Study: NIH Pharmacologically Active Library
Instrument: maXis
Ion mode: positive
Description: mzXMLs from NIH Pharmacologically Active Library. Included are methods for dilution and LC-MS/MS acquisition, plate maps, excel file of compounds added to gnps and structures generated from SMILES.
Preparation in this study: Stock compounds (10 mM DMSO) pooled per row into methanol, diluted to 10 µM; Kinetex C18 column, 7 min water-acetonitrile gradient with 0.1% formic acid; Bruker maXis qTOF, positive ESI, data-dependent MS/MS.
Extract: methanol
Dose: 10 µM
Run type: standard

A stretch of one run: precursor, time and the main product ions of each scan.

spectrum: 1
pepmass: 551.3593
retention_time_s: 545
peak_list:
- [100.071, 322]
- [133.088, 356]
- [135.114, 342]
- [144.130, 363]
- [282.017, 328]
- [301.157, 356]
- [313.176, 390]
- [319.980, 458]
- [384.134, 328]
- [511.397, 328]
- [522.116, 397]
- [533.429, 445]
- [549.400, 479]
- [551.365, 999]

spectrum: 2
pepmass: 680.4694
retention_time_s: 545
peak_list:
- [122.090, 238]
- [135.001, 227]
- [158.962, 288]
- [292.171, 210]
- [361.159, 299]
- [383.138, 508]
- [437.186, 359]
- [439.202, 650]
- [445.240, 188]
- [495.263, 999]
- [496.272, 341]
- [552.336, 387]
- [607.393, 245]
- [680.472, 203]

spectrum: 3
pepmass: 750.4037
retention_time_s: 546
peak_list:
- [331.145, 39]
- [387.202, 40]
- [447.143, 33]
- [631.432, 40]
- [653.313, 53]
- [693.347, 170]
- [694.351, 81]
- [695.351, 63]
- [696.344, 32]
- [709.378, 999]
- [710.381, 462]
- [711.376, 382]
- [712.383, 244]
- [713.377, 63]

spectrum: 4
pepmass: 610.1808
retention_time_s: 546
peak_list:
- [147.064, 556]
- [149.043, 531]
- [221.085, 785]
- [239.092, 405]
- [266.998, 671]
- [281.051, 802]
- [283.048, 279]
- [285.005, 643]
- [299.061, 654]
- [355.068, 999]
- [356.072, 282]
- [357.064, 279]
- [400.987, 290]
- [608.424, 287]

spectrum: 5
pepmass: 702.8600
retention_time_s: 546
peak_list:
- [117.095, 207]
- [129.991, 207]
- [158.962, 462]
- [173.080, 207]
- [187.067, 378]
- [187.120, 223]
- [226.949, 999]
- [364.887, 207]
- [433.267, 223]
- [630.333, 283]
- [645.366, 354]
- [645.377, 275]
- [671.437, 231]
- [700.463, 211]

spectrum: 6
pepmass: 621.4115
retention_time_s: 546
peak_list:
- [122.094, 121]
- [177.009, 139]
- [193.188, 126]
- [242.957, 123]
- [311.293, 236]
- [350.180, 131]
- [409.168, 185]
- [427.272, 129]
- [446.101, 150]
- [463.289, 126]
- [578.432, 177]
- [619.403, 198]
- [619.501, 214]
- [621.412, 999]

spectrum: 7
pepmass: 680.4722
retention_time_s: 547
peak_list:
- [310.309, 290]
- [383.142, 637]
- [416.411, 280]
- [439.199, 530]
- [441.200, 301]
- [475.198, 290]
- [495.261, 918]
- [496.274, 453]
- [511.237, 331]
- [551.326, 999]
- [552.327, 392]
- [603.356, 290]
- [607.386, 617]
- [677.447, 285]

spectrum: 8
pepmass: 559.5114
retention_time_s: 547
peak_list:
- [95.087, 370]
- [129.997, 390]
- [213.117, 410]
- [302.187, 376]
- [380.344, 397]
- [401.419, 335]
- [434.366, 370]
- [476.657, 322]
- [510.273, 390]
- [519.357, 342]
- [556.327, 438]
- [557.479, 527]
- [557.536, 335]
- [559.509, 999]

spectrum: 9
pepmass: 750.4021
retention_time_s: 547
peak_list:
- [315.057, 39]
- [331.148, 37]
- [387.204, 43]
- [441.287, 41]
- [655.339, 37]
- [693.354, 207]
- [694.349, 89]
- [695.341, 79]
- [709.380, 999]
- [709.743, 41]
- [710.383, 422]
- [711.375, 477]
- [712.379, 168]
- [713.386, 70]

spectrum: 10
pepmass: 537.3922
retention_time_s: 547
peak_list:
- [168.895, 213]
- [170.069, 204]
- [172.115, 218]
- [252.869, 253]
- [254.254, 240]
- [271.144, 244]
- [282.272, 262]
- [299.054, 258]
- [410.772, 249]
- [429.276, 226]
- [493.362, 213]
- [494.352, 258]
- [535.387, 218]
- [537.390, 999]

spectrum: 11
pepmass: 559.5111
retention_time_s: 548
peak_list:
- [129.988, 301]
- [134.999, 255]
- [148.925, 250]
- [192.180, 250]
- [278.206, 272]
- [345.159, 324]
- [397.127, 340]
- [432.427, 272]
- [502.413, 255]
- [519.362, 375]
- [522.385, 369]
- [557.319, 261]
- [557.472, 261]
- [559.515, 999]

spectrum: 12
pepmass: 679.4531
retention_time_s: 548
peak_list:
- [187.147, 148]
- [220.178, 154]
- [263.865, 154]
- [327.085, 199]
- [383.136, 205]
- [439.203, 403]
- [495.260, 317]
- [496.268, 442]
- [551.326, 403]
- [567.307, 148]
- [607.397, 228]
- [608.389, 172]
- [677.466, 279]
- [679.454, 999]

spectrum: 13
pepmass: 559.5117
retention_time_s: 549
peak_list:
- [107.965, 330]
- [128.956, 308]
- [211.884, 368]
- [237.120, 338]
- [266.149, 360]
- [362.758, 300]
- [395.360, 300]
- [425.850, 368]
- [556.392, 368]
- [556.441, 406]
- [557.009, 323]
- [557.466, 826]
- [557.963, 315]
- [559.518, 999]

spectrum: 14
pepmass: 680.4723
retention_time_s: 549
peak_list:
- [198.152, 363]
- [228.224, 349]
- [243.941, 342]
- [316.136, 349]
- [383.141, 513]
- [439.201, 999]
- [471.785, 342]
- [495.270, 842]
- [496.264, 363]
- [551.319, 910]
- [553.525, 342]
- [574.082, 438]
- [607.389, 438]
- [677.420, 479]

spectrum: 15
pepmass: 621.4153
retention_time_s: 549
peak_list:
- [129.986, 845]
- [191.923, 645]
- [216.920, 676]
- [226.954, 999]
- [283.255, 784]
- [284.909, 722]
- [288.836, 799]
- [340.356, 753]
- [350.765, 645]
- [411.232, 722]
- [464.777, 645]
- [567.250, 676]
- [602.584, 645]
- [605.411, 676]

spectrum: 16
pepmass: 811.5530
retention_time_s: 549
peak_list:
- [135.103, 304]
- [175.131, 343]
- [226.942, 445]
- [257.074, 304]
- [282.211, 367]
- [330.827, 367]
- [394.241, 304]
- [489.298, 328]
- [512.740, 320]
- [602.310, 297]
- [659.648, 336]
- [677.164, 297]
- [723.500, 421]
- [811.563, 999]

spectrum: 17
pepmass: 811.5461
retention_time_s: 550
peak_list:
- [158.093, 666]
- [184.902, 740]
- [189.088, 777]
- [226.954, 740]
- [228.152, 833]
- [245.230, 740]
- [353.099, 999]
- [360.056, 759]
- [403.075, 981]
- [508.503, 814]
- [586.592, 833]
- [603.399, 907]
- [765.476, 925]
- [810.012, 685]

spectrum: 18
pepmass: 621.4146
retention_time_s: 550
peak_list:
- [123.097, 163]
- [151.087, 152]
- [170.958, 187]
- [185.116, 194]
- [185.894, 152]
- [232.899, 167]
- [242.951, 163]
- [255.245, 152]
- [259.168, 159]
- [293.118, 159]
- [294.165, 190]
- [311.299, 163]
- [605.469, 179]
- [621.413, 999]

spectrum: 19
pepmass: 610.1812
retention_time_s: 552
peak_list:
- [141.988, 544]
- [145.870, 611]
- [160.116, 522]
- [167.057, 522]
- [240.094, 744]
- [285.006, 577]
- [299.058, 588]
- [300.059, 555]
- [304.207, 533]
- [344.966, 788]
- [355.065, 733]
- [400.990, 755]
- [607.407, 799]
- [608.419, 999]

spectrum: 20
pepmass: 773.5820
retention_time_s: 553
peak_list:
- [219.027, 277]
- [219.176, 999]
- [226.957, 239]
- [250.850, 244]
- [315.230, 266]
- [357.914, 239]
- [362.272, 288]
- [438.165, 239]
- [507.345, 233]
- [509.345, 244]
- [556.746, 271]
- [611.666, 244]
- [727.945, 293]
- [773.584, 635]

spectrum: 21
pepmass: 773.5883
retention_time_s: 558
peak_list:
- [130.954, 420]
- [200.141, 551]
- [203.145, 523]
- [214.918, 411]
- [219.175, 448]
- [232.922, 495]
- [294.858, 392]
- [370.869, 420]
- [453.276, 439]
- [575.680, 523]
- [659.202, 392]
- [690.221, 476]
- [762.175, 495]
- [773.588, 999]

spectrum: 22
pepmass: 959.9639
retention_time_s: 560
peak_list:
- [158.997, 470]
- [162.990, 431]
- [214.917, 715]
- [232.930, 548]
- [238.879, 382]
- [239.073, 999]
- [256.930, 411]
- [294.120, 705]
- [378.866, 411]
- [379.870, 421]
- [420.739, 401]
- [474.831, 450]
- [496.851, 431]
- [729.965, 411]

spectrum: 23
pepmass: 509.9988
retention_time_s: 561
peak_list:
- [111.091, 510]
- [142.116, 563]
- [179.027, 521]
- [186.918, 500]
- [203.239, 531]
- [214.913, 999]
- [216.905, 542]
- [218.906, 563]
- [232.931, 531]
- [368.940, 563]
- [418.081, 531]
- [444.303, 510]
- [475.306, 659]
- [488.246, 521]

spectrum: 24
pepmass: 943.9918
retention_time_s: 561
peak_list:
- [162.056, 400]
- [204.936, 505]
- [214.917, 999]
- [218.898, 421]
- [232.933, 410]
- [248.906, 505]
- [529.473, 620]
- [538.834, 400]
- [606.822, 431]
- [772.707, 526]
- [782.169, 484]
- [820.366, 620]
- [887.836, 599]
- [906.490, 410]

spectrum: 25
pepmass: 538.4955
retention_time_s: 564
peak_list:
- [112.054, 840]
- [184.137, 898]
- [212.908, 724]
- [251.185, 999]
- [303.919, 724]
- [312.972, 840]
- [387.143, 869]
- [398.373, 854]
- [402.388, 753]
- [404.439, 753]
- [419.780, 811]
- [441.283, 724]
- [467.669, 709]
- [532.000, 753]

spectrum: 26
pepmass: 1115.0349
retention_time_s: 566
peak_list:
- [131.162, 150]
- [192.010, 144]
- [194.033, 999]
- [195.026, 129]
- [196.032, 759]
- [197.028, 144]
- [204.023, 186]
- [343.094, 132]
- [381.271, 147]
- [404.054, 144]
- [415.038, 123]
- [429.138, 192]
- [842.548, 135]
- [1011.177, 132]

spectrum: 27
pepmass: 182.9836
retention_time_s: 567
peak_list:
- [45.961, 370]
- [84.958, 400]
- [97.967, 999]
- [97.991, 470]
- [98.961, 480]
- [101.952, 799]
- [113.965, 380]
- [116.968, 470]
- [117.932, 460]
- [118.943, 360]
- [126.965, 390]
- [136.953, 400]
- [137.947, 470]
- [139.889, 430]

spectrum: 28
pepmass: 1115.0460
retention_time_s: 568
peak_list:
- [96.076, 229]
- [100.871, 205]
- [109.117, 201]
- [153.058, 252]
- [176.014, 196]
- [192.019, 215]
- [193.999, 219]
- [194.034, 999]
- [195.026, 210]
- [196.033, 752]
- [197.032, 406]
- [202.010, 201]
- [565.174, 229]
- [650.259, 201]

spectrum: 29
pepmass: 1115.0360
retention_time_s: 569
peak_list:
- [90.977, 72]
- [162.191, 71]
- [173.945, 76]
- [176.025, 90]
- [178.025, 139]
- [182.159, 72]
- [193.866, 87]
- [194.034, 999]
- [195.035, 140]
- [196.032, 427]
- [419.177, 74]
- [557.324, 81]
- [914.418, 76]
- [981.874, 71]

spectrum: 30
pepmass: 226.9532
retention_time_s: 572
peak_list:
- [91.082, 393]
- [100.931, 315]
- [101.948, 999]
- [113.964, 378]
- [122.971, 401]
- [127.091, 433]
- [144.922, 322]
- [145.933, 810]
- [156.972, 417]
- [169.939, 480]
- [171.940, 417]
- [174.980, 433]
- [196.112, 354]
- [212.949, 385]

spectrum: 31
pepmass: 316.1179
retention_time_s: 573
peak_list:
- [102.090, 659]
- [105.064, 595]
- [119.048, 457]
- [119.080, 999]
- [123.110, 478]
- [125.893, 468]
- [140.955, 542]
- [141.019, 500]
- [141.067, 425]
- [155.978, 446]
- [219.879, 648]
- [225.873, 457]
- [257.058, 510]
- [285.174, 489]

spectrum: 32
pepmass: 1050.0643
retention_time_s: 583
peak_list:
- [125.001, 467]
- [129.051, 999]
- [130.825, 440]
- [153.001, 339]
- [187.935, 541]
- [516.777, 302]
- [755.962, 284]
- [766.914, 266]
- [829.961, 321]
- [831.056, 385]
- [859.766, 321]
- [900.501, 486]
- [982.903, 211]
- [1007.031, 275]

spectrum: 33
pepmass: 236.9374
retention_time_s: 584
peak_list:
- [58.952, 317]
- [104.958, 373]
- [127.006, 380]
- [147.916, 309]
- [165.903, 333]
- [167.942, 444]
- [168.922, 999]
- [183.910, 523]
- [184.177, 349]
- [187.861, 373]
- [193.905, 325]
- [198.932, 523]
- [204.885, 317]
- [216.929, 389]

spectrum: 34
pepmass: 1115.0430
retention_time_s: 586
peak_list:
- [104.065, 118]
- [131.082, 128]
- [151.004, 120]
- [164.886, 84]
- [190.943, 118]
- [194.034, 999]
- [196.032, 181]
- [217.980, 84]
- [266.903, 84]
- [764.138, 95]
- [810.482, 95]
- [870.861, 89]
- [924.055, 87]
- [944.686, 87]

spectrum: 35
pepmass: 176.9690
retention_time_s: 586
peak_list:
- [116.976, 999]
- [165.895, 187]

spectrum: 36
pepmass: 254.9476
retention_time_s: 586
peak_list:
- [101.041, 462]
- [132.895, 377]
- [148.956, 415]
- [149.917, 443]
- [165.894, 462]
- [167.918, 716]
- [168.922, 405]
- [171.109, 556]
- [183.908, 999]
- [201.924, 443]
- [203.937, 462]
- [208.928, 471]
- [208.954, 631]
- [227.935, 415]

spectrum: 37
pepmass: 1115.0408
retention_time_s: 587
peak_list:
- [133.964, 302]
- [149.075, 189]
- [192.018, 273]
- [194.035, 999]
- [194.071, 174]
- [195.040, 160]
- [196.033, 843]
- [197.037, 212]
- [213.996, 174]
- [318.372, 127]
- [927.962, 137]
- [937.567, 170]
- [957.897, 170]
- [979.985, 146]

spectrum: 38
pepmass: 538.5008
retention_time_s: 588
peak_list:
- [136.976, 433]
- [300.811, 505]
- [315.913, 433]
- [321.937, 618]
- [329.835, 536]
- [342.924, 412]
- [345.865, 536]
- [357.959, 494]
- [386.462, 999]
- [395.470, 494]
- [395.989, 494]
- [415.988, 515]
- [451.493, 515]
- [473.931, 484]

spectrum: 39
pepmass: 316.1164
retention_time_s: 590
peak_list:
- [127.062, 633]
- [149.092, 477]
- [154.013, 821]
- [163.110, 477]
- [163.127, 621]
- [174.899, 522]
- [176.115, 522]
- [197.083, 533]
- [204.868, 533]
- [205.912, 444]
- [216.007, 500]
- [227.890, 444]
- [260.055, 999]
- [295.183, 488]

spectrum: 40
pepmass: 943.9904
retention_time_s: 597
peak_list:
- [178.080, 326]
- [442.484, 340]
- [499.094, 215]
- [499.832, 194]
- [501.484, 368]
- [607.832, 208]
- [611.710, 173]
- [682.643, 257]
- [756.317, 284]
- [827.639, 160]
- [833.961, 291]
- [880.975, 153]
- [895.365, 153]
- [943.992, 999]

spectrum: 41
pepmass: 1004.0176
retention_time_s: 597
peak_list:
- [237.122, 521]
- [258.323, 404]
- [458.967, 478]
- [485.720, 340]
- [494.312, 521]
- [618.973, 361]
- [638.285, 330]
- [666.011, 489]
- [783.271, 404]
- [835.117, 999]
- [837.713, 393]
- [839.927, 478]
- [904.950, 404]
- [945.000, 414]

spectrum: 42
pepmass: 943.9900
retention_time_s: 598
peak_list:
- [302.134, 362]
- [376.846, 351]
- [563.113, 406]
- [582.794, 329]
- [647.597, 439]
- [700.782, 373]
- [735.649, 263]
- [790.004, 439]
- [810.697, 296]
- [812.529, 318]
- [815.959, 285]
- [904.944, 274]
- [922.990, 395]
- [944.001, 999]

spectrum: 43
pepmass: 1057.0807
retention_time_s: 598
peak_list:
- [118.978, 420]
- [136.072, 486]
- [196.064, 476]
- [344.841, 392]
- [413.276, 299]
- [508.309, 383]
- [618.344, 299]
- [830.585, 373]
- [891.534, 299]
- [892.568, 570]
- [943.971, 999]
- [943.998, 308]
- [944.025, 803]
- [945.157, 336]
